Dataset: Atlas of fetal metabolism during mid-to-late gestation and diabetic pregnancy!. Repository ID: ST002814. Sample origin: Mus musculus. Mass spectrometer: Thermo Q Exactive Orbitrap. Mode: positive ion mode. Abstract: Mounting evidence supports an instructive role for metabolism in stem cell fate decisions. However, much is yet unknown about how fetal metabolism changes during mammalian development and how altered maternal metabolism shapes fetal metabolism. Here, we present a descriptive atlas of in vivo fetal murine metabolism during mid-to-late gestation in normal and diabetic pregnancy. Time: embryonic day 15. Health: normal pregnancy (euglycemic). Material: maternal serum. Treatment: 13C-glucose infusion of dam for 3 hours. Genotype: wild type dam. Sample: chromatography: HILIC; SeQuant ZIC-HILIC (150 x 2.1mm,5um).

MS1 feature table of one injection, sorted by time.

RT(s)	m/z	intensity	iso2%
1348	384.9041	1.0e4	-
1348	235.9768	7.2e3	-
1348	145.0491	5.9e3	-
1348	394.9666	5.9e3	-
1348	524.8550	5.4e3	-
1348	445.0536	5.3e3	-
1348	239.0132	5.1e3	-
1351	351.9359	7.0e4	-
1351	458.8838	7.2e3	-
1351	347.9648	5.2e3	-
1351	198.9426	4.8e3	-
1351	168.0957	4.8e3	-
1351	176.1275	4.6e3	-
1355	374.9019	4.4e4	-
1355	418.8915	4.2e4	-
1355	198.0966	1.3e4	-
1355	422.8620	1.3e4	-
1355	159.9952	7.6e3	-
1355	226.0968	6.3e3	-
1358	257.1524	5.4e4	-
1358	142.9477	2.8e4	-
1358	202.0680	2.3e4	-
1358	126.0524	2.0e4	-
1358	166.9745	1.9e4	-
1358	340.0401	1.2e4	-
1358	296.9170	1.1e4	-
1358	352.9192	8.1e3	-
1358	240.9177	7.8e3	-
1358	274.9353	7.6e3	-
1361	256.0580	5.7e4	-
1361	212.0326	2.3e4	-
1361	234.9170	1.8e4	-
1361	296.0504	1.6e4	-
1361	212.1143	1.4e4	-
1361	173.1280	1.3e4	-
1361	212.0728	1.3e4	-
1361	212.0777	1.2e4	-
1361	536.8609	1.1e4	-
1361	352.9363	9.8e3	-
1361	140.9587	9.1e3	-
